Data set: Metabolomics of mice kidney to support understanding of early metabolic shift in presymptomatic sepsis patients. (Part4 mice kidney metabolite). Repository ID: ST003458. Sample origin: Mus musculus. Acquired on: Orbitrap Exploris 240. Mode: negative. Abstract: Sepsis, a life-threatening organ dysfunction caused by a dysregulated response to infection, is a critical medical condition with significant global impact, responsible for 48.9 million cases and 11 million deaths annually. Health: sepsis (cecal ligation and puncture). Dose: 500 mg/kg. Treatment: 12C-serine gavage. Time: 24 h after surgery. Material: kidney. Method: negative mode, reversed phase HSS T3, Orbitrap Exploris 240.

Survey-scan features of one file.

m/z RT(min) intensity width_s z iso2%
182.046 5.19 2.6e5 3 - -
326.975 5.19 1.6e5 5 - -
272.125 5.19 1.4e5 3 - -
351.051 5.19 1.2e5 4 - -
480.937 5.19 1.1e5 5 - -
372.944 5.19 1.0e5 3 - -
343.198 5.19 9.8e4 3 - -
102.949 5.20 3.0e5 9 - -
485.284 5.20 2.2e5 3 - -
382.953 5.20 1.1e5 3 - -
357.952 5.20 1.1e5 5 - -
383.961 5.20 9.7e4 5 - -
397.921 5.20 6.6e4 5 - -
387.973 5.20 5.5e4 4 - -
132.868 5.21 3.1e5 26 - -
134.865 5.21 2.3e5 26 - -
373.173 5.21 1.0e5 3 - -
437.963 5.21 5.6e4 5 - -
308.125 5.24 1.9e5 3 - -
484.289 5.24 7.2e4 3 - -
311.974 5.25 2.6e5 3 - -
332.031 5.25 2.0e5 3 - -
322.003 5.25 1.9e5 3 - -
313.971 5.25 1.5e5 3 - -
371.071 5.25 1.5e5 3 - -
74.025 5.25 1.4e5 4 - -
186.077 5.25 1.3e5 3 - -
268.913 5.26 3.7e5 3 - -
231.947 5.26 3.5e5 3 - -
241.976 5.26 3.0e5 3 - -
267.924 5.26 3.0e5 3 - -
102.949 5.26 2.6e5 4 - -
98.061 5.26 2.2e5 3 - -
338.021 5.26 2.1e5 3 - -
224.973 5.26 2.1e5 3 - -
373.997 5.26 2.0e5 3 - -
322.950 5.26 2.0e5 3 1 30
276.031 5.26 2.0e5 3 - -
304.026 5.26 1.7e5 3 - -
306.887 5.26 1.6e5 3 - -
